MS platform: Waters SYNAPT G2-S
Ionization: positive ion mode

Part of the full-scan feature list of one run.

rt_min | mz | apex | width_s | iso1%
12.41 | 536.164 | 3.6e3 | 6 | 56
12.41 | 654.602 | 5.8e2 | 5 | -
12.41 | 783.603 | 4.6e2 | 22 | -
12.41 | 771.608 | 4.6e2 | 30 | -
12.41 | 694.550 | 4.5e2 | 18 | -
12.41 | 583.403 | 4.5e2 | 44 | -
12.41 | 891.674 | 4.3e2 | 9 | -
12.41 | 745.534 | 4.3e2 | 6 | -
12.43 | 357.211 | 8.3e2 | 92 | -
12.43 | 732.501 | 4.7e2 | 10 | -
12.45 | 902.727 | 6.1e2 | 21 | -
12.45 | 638.477 | 4.8e2 | 18 | -
12.45 | 439.193 | 4.1e2 | 75 | -
12.45 | 733.563 | 4.1e2 | 16 | -
12.45 | 918.714 | 4.1e2 | 9 | -
12.46 | 775.545 | 9.1e2 | 15 | -
12.46 | 917.690 | 6.3e2 | 22 | -
12.46 | 686.554 | 4.8e2 | 17 | -
12.46 | 512.414 | 4.6e2 | 109 | -
12.46 | 610.184 | 4.3e2 | 41 | -
12.46 | 771.561 | 3.8e2 | 8 | -
12.46 | 637.467 | 3.8e2 | 11 | -
12.46 | 668.620 | 3.8e2 | 34 | -
12.48 | 803.651 | 8.6e2 | 43 | -
12.48 | 171.149 | 7.3e2 | 44 | -
12.48 | 601.432 | 7.1e2 | 18 | -
12.48 | 733.511 | 5.5e2 | 10 | -
12.48 | 354.284 | 5.0e2 | 95 | -
12.48 | 727.538 | 4.6e2 | 41 | -
12.50 | 789.632 | 9.2e2 | 42 | 55
12.50 | 304.299 | 9.2e2 | 90 | -
12.50 | 778.574 | 7.5e2 | 31 | -
12.50 | 809.744 | 5.2e2 | 5 | -
12.50 | 863.639 | 4.4e2 | 11 | -
12.50 | 1096.851 | 4.0e2 | 14 | -
12.50 | 782.584 | 4.0e2 | 12 | -
12.50 | 418.263 | 3.9e2 | 33 | -
12.50 | 745.543 | 3.8e2 | 31 | -
12.50 | 769.710 | 3.6e2 | 23 | -
12.50 | 144.982 | 3.5e2 | 114 | -
12.50 | 836.770 | 3.5e2 | 21 | -
12.51 | 774.541 | 2.0e3 | 16 | -
12.51 | 919.701 | 8.8e2 | 9 | -
12.51 | 776.539 | 7.0e2 | 28 | -
12.51 | 834.751 | 6.5e2 | 6 | -
12.51 | 870.645 | 5.8e2 | 11 | -
12.51 | 476.405 | 4.6e2 | 4 | -
12.51 | 898.762 | 4.2e2 | 10 | -
12.53 | 813.601 | 6.5e2 | 17 | -
12.53 | 720.517 | 5.1e2 | 17 | -
12.53 | 673.499 | 4.3e2 | 12 | -
12.53 | 785.567 | 4.2e2 | 9 | -
12.53 | 952.728 | 4.0e2 | 42 | -
12.55 | 689.477 | 8.5e2 | 10 | 31
12.55 | 781.098 | 6.9e2 | 16 | -
12.55 | 705.505 | 6.5e2 | 18 | 69
12.55 | 761.571 | 6.1e2 | 22 | -
12.55 | 593.421 | 5.5e2 | 19 | -
12.55 | 761.602 | 4.8e2 | 9 | -
12.55 | 846.752 | 3.8e2 | 16 | -
12.57 | 103.956 | 6.8e2 | 56 | -
12.57 | 621.454 | 4.5e2 | 35 | -
12.57 | 689.530 | 4.2e2 | 21 | -
12.57 | 731.576 | 3.8e2 | 55 | -
12.57 | 833.688 | 3.5e2 | 16 | -
12.58 | 901.724 | 5.0e2 | 14 | -
12.58 | 841.678 | 4.2e2 | 8 | -
12.58 | 815.708 | 4.0e2 | 12 | -
12.58 | 356.286 | 4.0e2 | 8 | -
12.60 | 601.437 | 5.3e2 | 12 | -
12.60 | 781.593 | 4.3e2 | 19 | -
12.60 | 839.290 | 4.2e2 | 24 | -
12.60 | 748.530 | 3.8e2 | 16 | -
12.62 | 665.387 | 3.8e2 | 48 | -
12.63 | 822.756 | 1.1e3 | 17 | 58
12.63 | 780.590 | 9.1e2 | 19 | 78
12.63 | 896.769 | 7.8e2 | 75 | -
12.63 | 870.698 | 6.8e2 | 5 | -
12.63 | 719.531 | 6.5e2 | 14 | -
12.63 | 831.692 | 5.9e2 | 10 | -
12.63 | 811.584 | 5.5e2 | 16 | -
12.63 | 645.452 | 5.2e2 | 5 | 43
12.63 | 856.692 | 4.2e2 | 20 | -
12.63 | 843.705 | 3.8e2 | 15 | -
12.63 | 714.584 | 3.8e2 | 35 | 72
12.63 | 483.218 | 3.7e2 | 15 | -
12.66 | 626.658 | 3.9e3 | 12 | 48
12.66 | 816.589 | 2.5e3 | 20 | -
12.66 | 457.270 | 1.5e3 | 9 | -
12.66 | 822.750 | 1.2e3 | 27 | 54
12.66 | 815.652 | 1.0e3 | 49 | 61
12.66 | 649.480 | 1.0e3 | 24 | -
12.66 | 843.677 | 9.4e2 | 16 | -
12.66 | 782.716 | 8.8e2 | 13 | -
12.66 | 633.507 | 8.4e2 | 14 | -
12.66 | 874.783 | 7.7e2 | 9 | -
12.66 | 869.699 | 7.6e2 | 23 | -
12.66 | 801.634 | 7.0e2 | 22 | -
12.66 | 628.551 | 6.7e2 | 21 | 44
12.66 | 768.705 | 6.4e2 | 19 | 63
12.66 | 797.747 | 6.4e2 | 8 | -
12.66 | 891.673 | 5.7e2 | 21 | -
12.66 | 790.578 | 5.3e2 | 14 | -
12.66 | 783.596 | 5.2e2 | 12 | -
12.66 | 795.721 | 5.1e2 | 12 | -
12.66 | 785.665 | 4.5e2 | 17 | -
12.66 | 773.661 | 4.4e2 | 31 | 51
12.66 | 754.690 | 4.0e2 | 34 | -
12.66 | 896.718 | 4.0e2 | 28 | -
12.66 | 393.298 | 3.8e2 | 26 | -
12.66 | 414.267 | 3.6e2 | 14 | -
12.66 | 788.585 | 3.6e2 | 21 | -
12.66 | 667.457 | 3.6e2 | 19 | -
12.66 | 149.023 | 3.6e2 | 6 | -
12.68 | 506.316 | 8.4e2 | 40 | -
12.68 | 705.509 | 8.1e2 | 9 | -
12.68 | 775.550 | 7.6e2 | 18 | -
12.68 | 810.757 | 7.5e2 | 15 | -
12.68 | 827.708 | 7.2e2 | 45 | -
12.68 | 858.702 | 4.8e2 | 21 | -
12.68 | 821.741 | 4.6e2 | 21 | -
12.68 | 827.629 | 4.6e2 | 35 | -
12.68 | 814.601 | 4.1e2 | 15 | 69
12.68 | 173.078 | 3.8e2 | 13 | -
12.68 | 884.752 | 3.7e2 | 36 | -
12.68 | 775.610 | 3.6e2 | 16 | -
12.70 | 787.677 | 5.3e2 | 23 | -
12.70 | 1084.810 | 4.3e2 | 16 | 94
12.71 | 791.587 | 5.9e2 | 8 | -
12.71 | 694.539 | 5.5e2 | 19 | -
12.71 | 815.709 | 4.5e2 | 19 | -
12.71 | 733.576 | 4.0e2 | 20 | -
12.71 | 892.671 | 3.9e2 | 16 | -
12.71 | 712.609 | 3.7e2 | 29 | -
12.71 | 291.141 | 3.7e2 | 29 | -
12.71 | 594.363 | 3.6e2 | 7 | -
12.73 | 817.592 | 1.2e3 | 23 | -
12.73 | 855.680 | 6.4e2 | 61 | 73
12.73 | 857.710 | 4.5e2 | 25 | -
12.73 | 820.562 | 4.2e2 | 42 | -
12.73 | 820.640 | 4.1e2 | 17 | -
12.73 | 845.668 | 3.6e2 | 28 | -
12.75 | 842.665 | 4.1e2 | 26 | -
12.75 | 871.657 | 3.5e2 | 54 | -
12.77 | 869.709 | 6.6e2 | 6 | -
12.77 | 804.654 | 5.9e2 | 21 | -
12.77 | 577.335 | 5.4e2 | 50 | -
12.77 | 790.647 | 5.1e2 | 41 | -
12.77 | 806.720 | 4.9e2 | 10 | -
12.77 | 815.698 | 4.3e2 | 12 | -
12.77 | 733.546 | 3.5e2 | 11 | -
12.77 | 814.699 | 3.5e2 | 18 | -
12.78 | 1040.781 | 9.7e2 | 6 | 73
12.78 | 732.518 | 8.9e2 | 7 | -
12.78 | 698.594 | 5.1e2 | 26 | -
12.78 | 788.618 | 5.0e2 | 16 | -
12.78 | 718.508 | 4.9e2 | 19 | -
12.78 | 863.638 | 4.7e2 | 15 | -
12.78 | 849.770 | 4.6e2 | 33 | -
12.78 | 720.514 | 4.4e2 | 6 | -
12.80 | 814.645 | 4.2e2 | 17 | -
12.80 | 575.500 | 3.7e2 | 16 | -
12.82 | 829.667 | 1.0e3 | 42 | 65
12.82 | 789.643 | 7.1e2 | 17 | -
12.82 | 327.252 | 5.9e2 | 28 | -
12.82 | 770.565 | 5.5e2 | 18 | -
12.82 | 703.544 | 5.4e2 | 29 | -
12.82 | 650.483 | 5.1e2 | 14 | -
12.82 | 337.106 | 4.6e2 | 9 | -
12.82 | 621.365 | 4.6e2 | 5 | -
12.82 | 665.389 | 3.6e2 | 16 | -
12.83 | 917.701 | 1.1e3 | 19 | -
12.83 | 689.486 | 7.1e2 | 17 | -
12.83 | 971.742 | 6.2e2 | 16 | -
12.83 | 663.459 | 5.9e2 | 19 | -
12.83 | 896.759 | 5.6e2 | 12 | -
12.83 | 720.525 | 5.1e2 | 33 | -
12.83 | 905.683 | 4.9e2 | 15 | -
12.83 | 1014.767 | 4.2e2 | 15 | -
12.83 | 535.469 | 4.1e2 | 20 | -
12.83 | 777.538 | 3.7e2 | 26 | -
12.83 | 835.757 | 3.5e2 | 33 | -
12.85 | 717.506 | 1.0e3 | 19 | -
12.85 | 1040.785 | 7.7e2 | 13 | -
12.85 | 733.536 | 6.2e2 | 32 | -
12.85 | 701.529 | 6.2e2 | 28 | -
12.85 | 790.635 | 5.4e2 | 13 | -
12.85 | 696.576 | 5.3e2 | 21 | -
12.85 | 365.134 | 4.9e2 | 16 | -
12.85 | 469.330 | 4.8e2 | 11 | -
12.87 | 840.588 | 7.3e2 | 13 | 62
12.87 | 733.520 | 6.4e2 | 27 | -
12.87 | 831.687 | 6.0e2 | 10 | -
12.87 | 867.691 | 6.0e2 | 11 | -
12.87 | 921.728 | 5.9e2 | 16 | -
12.87 | 430.388 | 5.8e2 | 83 | -
12.87 | 920.707 | 5.0e2 | 12 | -
12.87 | 706.502 | 4.2e2 | 11 | -
12.87 | 766.689 | 4.2e2 | 28 | -
12.87 | 379.194 | 4.1e2 | 23 | -
12.87 | 778.564 | 4.1e2 | 12 | -
12.87 | 313.184 | 3.9e2 | 36 | -
12.87 | 658.510 | 3.7e2 | 71 | -
12.87 | 821.607 | 3.6e2 | 14 | -
12.87 | 759.574 | 3.6e2 | 17 | -
12.89 | 719.521 | 1.0e3 | 23 | -
12.89 | 832.683 | 7.0e2 | 15 | -
12.89 | 715.490 | 6.2e2 | 16 | 54
12.89 | 841.587 | 6.0e2 | 10 | -
12.89 | 857.692 | 4.9e2 | 17 | -
12.89 | 901.719 | 4.7e2 | 13 | -
12.89 | 633.518 | 4.4e2 | 10 | -
12.89 | 802.637 | 4.1e2 | 13 | -
12.89 | 836.764 | 3.8e2 | 16 | -
12.90 | 817.665 | 1.4e3 | 51 | -
12.90 | 841.666 | 8.8e2 | 24 | -
12.90 | 789.629 | 8.1e2 | 23 | -
12.90 | 775.621 | 5.8e2 | 26 | -
12.90 | 870.706 | 5.3e2 | 15 | 60
12.90 | 743.523 | 4.6e2 | 12 | -
12.90 | 794.713 | 4.5e2 | 14 | -
12.90 | 801.636 | 4.3e2 | 7 | -
12.90 | 570.456 | 4.3e2 | 21 | -
12.90 | 734.537 | 4.3e2 | 12 | -
12.90 | 857.565 | 3.7e2 | 12 | -
12.93 | 996.758 | 2.0e3 | 12 | 52
12.93 | 843.683 | 1.4e3 | 25 | -
12.93 | 796.736 | 1.3e3 | 24 | -
12.93 | 848.771 | 9.5e2 | 17 | -
12.93 | 808.736 | 8.9e2 | 20 | -
12.93 | 820.736 | 8.1e2 | 35 | -
12.93 | 864.672 | 7.7e2 | 10 | -
12.93 | 489.287 | 7.4e2 | 19 | -
12.93 | 810.748 | 7.2e2 | 10 | -
12.93 | 533.310 | 6.7e2 | 12 | -
12.93 | 504.438 | 6.4e2 | 7 | -
12.93 | 551.502 | 6.2e2 | 8 | -
12.93 | 782.601 | 6.2e2 | 10 | 61
12.93 | 395.167 | 6.1e2 | 88 | -
12.93 | 782.724 | 6.1e2 | 33 | -
12.93 | 895.713 | 6.1e2 | 76 | -
12.93 | 572.488 | 5.8e2 | 8 | -
12.93 | 700.570 | 5.7e2 | 8 | -
12.93 | 799.682 | 5.4e2 | 7 | -
12.93 | 689.479 | 5.0e2 | 12 | -
12.93 | 858.700 | 4.8e2 | 15 | -
12.93 | 774.552 | 4.8e2 | 10 | -
12.93 | 830.679 | 4.6e2 | 9 | -
12.93 | 877.655 | 4.5e2 | 52 | -
12.93 | 187.127 | 4.5e2 | 18 | -
12.93 | 853.725 | 4.4e2 | 51 | 55
12.93 | 594.368 | 4.3e2 | 10 | -
12.93 | 488.394 | 4.2e2 | 13 | -
12.93 | 702.535 | 3.9e2 | 9 | -
12.93 | 694.558 | 3.6e2 | 9 | -
12.93 | 745.528 | 3.6e2 | 10 | -
12.95 | 383.316 | 3.9e3 | 7 | -
12.95 | 814.572 | 3.6e3 | 13 | 54
12.95 | 898.779 | 9.0e2 | 26 | -
12.95 | 897.772 | 6.5e2 | 9 | -
12.95 | 827.651 | 6.3e2 | 25 | -
12.95 | 520.414 | 6.0e2 | 7 | -
12.95 | 816.661 | 5.1e2 | 18 | -
12.95 | 787.616 | 4.8e2 | 45 | -
12.95 | 677.474 | 4.7e2 | 28 | -
12.95 | 801.685 | 3.7e2 | 9 | -
12.95 | 788.589 | 3.6e2 | 11 | -
12.97 | 1075.837 | 3.9e3 | 4 | 80
12.97 | 1091.812 | 3.7e3 | 5 | 59
12.97 | 830.544 | 2.6e3 | 11 | 59
12.97 | 970.740 | 6.6e2 | 14 | -
12.97 | 856.563 | 6.0e2 | 12 | -
12.97 | 770.559 | 5.6e2 | 11 | -
12.97 | 882.677 | 5.0e2 | 5 | -
12.97 | 689.492 | 4.0e2 | 12 | -
12.98 | 926.717 | 1.0e3 | 12 | 69
12.98 | 726.533 | 6.7e2 | 39 | -
12.98 | 996.744 | 6.5e2 | 10 | -
12.98 | 645.464 | 5.3e2 | 8 | -
12.98 | 526.430 | 4.5e2 | 8 | -
12.98 | 668.617 | 4.4e2 | 15 | -
12.98 | 495.353 | 4.3e2 | 11 | -
12.98 | 703.553 | 4.1e2 | 8 | -
12.98 | 832.697 | 3.9e2 | 9 | -
13.00 | 952.730 | 2.4e3 | 10 | 65
13.00 | 882.688 | 9.6e2 | 10 | 47
13.00 | 413.265 | 8.0e2 | 14 | -
13.00 | 848.761 | 5.3e2 | 5 | -
13.00 | 686.547 | 5.0e2 | 7 | -
13.00 | 350.254 | 4.0e2 | 21 | -
13.00 | 733.547 | 3.8e2 | 8 | -
13.02 | 908.707 | 1.5e3 | 7 | 38
13.02 | 335.168 | 5.3e2 | 7 | -
13.02 | 621.361 | 5.0e2 | 6 | -
13.02 | 926.700 | 4.2e2 | 11 | -
13.03 | 462.294 | 5.5e2 | 7 | -
13.05 | 131.064 | 9.2e2 | 7 | -
13.05 | 187.144 | 7.2e2 | 4 | -
13.05 | 973.660 | 3.5e2 | 6 | -
13.07 | 255.219 | 3.5e3 | 5 | -
13.07 | 194.118 | 7.1e2 | 4 | -
13.07 | 150.112 | 5.7e2 | 5 | -
13.07 | 230.139 | 5.3e2 | 7 | -
13.09 | 124.087 | 1.7e3 | 8 | -
13.09 | 247.167 | 7.0e2 | 4 | -
13.09 | 165.113 | 5.1e2 | 14 | -
13.09 | 297.144 | 3.8e2 | 5 | -
13.10 | 125.986 | 4.4e3 | 4 | -
13.12 | 144.992 | 4.6e3 | 5 | -
13.14 | 246.862 | 1.4e3 | 9 | -
13.17 | 1040.348 | 8.2e3 | 6 | -
13.17 | 985.593 | 8.1e3 | 6 | -
13.17 | 982.382 | 8.1e3 | 6 | -
13.17 | 1036.684 | 8.0e3 | 7 | -
13.17 | 982.172 | 8.0e3 | 5 | -
13.17 | 982.328 | 8.0e3 | 6 | -
13.17 | 1101.663 | 7.9e3 | 7 | -
13.17 | 982.223 | 7.6e3 | 5 | -
13.17 | 1040.182 | 7.5e3 | 6 | -
13.17 | 985.699 | 7.3e3 | 5 | -
13.17 | 1097.782 | 7.3e3 | 7 | -
13.17 | 1036.962 | 7.2e3 | 7 | -
13.17 | 1040.571 | 7.1e3 | 6 | -
13.17 | 1039.510 | 7.1e3 | 7 | -
13.17 | 1039.345 | 6.8e3 | 6 | 181
13.17 | 985.541 | 6.7e3 | 5 | -
13.17 | 1040.125 | 6.7e3 | 6 | 134
13.17 | 984.807 | 6.5e3 | 5 | 91
13.17 | 1100.423 | 6.2e3 | 7 | -
13.17 | 984.907 | 5.9e3 | 5 | 100
13.17 | 985.749 | 5.4e3 | 5 | -
13.17 | 985.488 | 5.2e3 | 5 | -
13.17 | 1100.598 | 5.0e3 | 7 | -
13.17 | 984.643 | 5.0e3 | 6 | -
13.17 | 1039.734 | 4.9e3 | 6 | 252
13.17 | 1036.568 | 4.9e3 | 6 | 171
13.17 | 113.964 | 4.9e3 | 23 | -
13.17 | 984.747 | 4.9e3 | 5 | -
13.17 | 1050.578 | 4.8e3 | 6 | -
13.17 | 1101.135 | 4.7e3 | 5 | -
13.17 | 1101.251 | 4.6e3 | 7 | -
13.17 | 1169.071 | 4.5e3 | 7 | -
13.17 | 1036.734 | 4.4e3 | 8 | 103
13.17 | 1097.957 | 4.0e3 | 7 | -
13.17 | 933.163 | 3.9e3 | 4 | -
13.17 | 1112.315 | 3.9e3 | 7 | -
13.17 | 982.487 | 3.9e3 | 7 | -
13.17 | 936.514 | 3.9e3 | 6 | -
13.17 | 982.016 | 3.7e3 | 7 | -
13.17 | 936.465 | 3.6e3 | 6 | -
13.17 | 936.263 | 3.6e3 | 4 | -
13.17 | 936.365 | 3.5e3 | 6 | -
13.17 | 933.113 | 3.4e3 | 6 | -
13.17 | 1101.188 | 3.4e3 | 7 | -
13.17 | 1100.310 | 3.4e3 | 6 | -
13.17 | 933.264 | 3.4e3 | 7 | -
13.17 | 1101.902 | 3.3e3 | 7 | -
13.17 | 985.961 | 3.3e3 | 7 | -
13.17 | 1036.509 | 3.0e3 | 7 | 200
13.17 | 141.959 | 2.9e3 | 21 | -
13.17 | 935.512 | 2.8e3 | 6 | -
13.17 | 1037.029 | 2.3e3 | 7 | -
13.17 | 160.965 | 2.0e3 | 15 | -
13.20 | 1098.015 | 8.0e3 | 8 | -
13.20 | 1170.708 | 7.6e3 | 6 | -
13.20 | 1101.073 | 7.6e3 | 4 | -
13.20 | 1039.460 | 7.2e3 | 7 | 64
13.20 | 1039.406 | 7.2e3 | 6 | -
13.20 | 1112.206 | 6.7e3 | 7 | -
13.20 | 984.853 | 5.9e3 | 6 | 89
13.20 | 1039.240 | 5.7e3 | 8 | 120
13.20 | 936.312 | 5.4e3 | 8 | -
13.20 | 1037.125 | 5.2e3 | 7 | -
13.20 | 982.120 | 4.7e3 | 6 | -
13.20 | 933.212 | 4.0e3 | 6 | -
13.20 | 935.564 | 3.3e3 | 7 | -
13.20 | 933.313 | 3.2e3 | 5 | -
13.20 | 936.560 | 3.2e3 | 5 | -
13.20 | 982.065 | 3.1e3 | 6 | -
13.20 | 982.592 | 3.0e3 | 5 | -
13.20 | 935.608 | 2.9e3 | 9 | -
13.20 | 995.386 | 2.8e3 | 7 | -
13.20 | 935.712 | 2.6e3 | 8 | -
13.22 | 1170.515 | 8.0e3 | 8 | -
13.22 | 1169.206 | 5.1e3 | 8 | -
13.22 | 1166.633 | 5.1e3 | 7 | -
13.22 | 1050.798 | 4.4e3 | 5 | -
13.22 | 1039.296 | 3.6e3 | 9 | 146
13.22 | 116.975 | 1.9e3 | 29 | -
13.30 | 141.983 | 3.5e2 | 7 | -
13.32 | 247.892 | 5.4e2 | 15 | -
13.34 | 277.892 | 5.5e2 | 12 | -
13.34 | 126.972 | 5.1e2 | 8 | -
13.35 | 195.912 | 6.5e2 | 35 | -
13.35 | 276.885 | 4.8e2 | 24 | -
13.35 | 322.888 | 4.1e2 | 13 | -
13.37 | 130.978 | 5.9e2 | 12 | -
13.37 | 258.887 | 5.2e2 | 7 | -
13.37 | 347.818 | 4.1e2 | 6 | -
13.39 | 142.966 | 4.1e2 | 19 | -
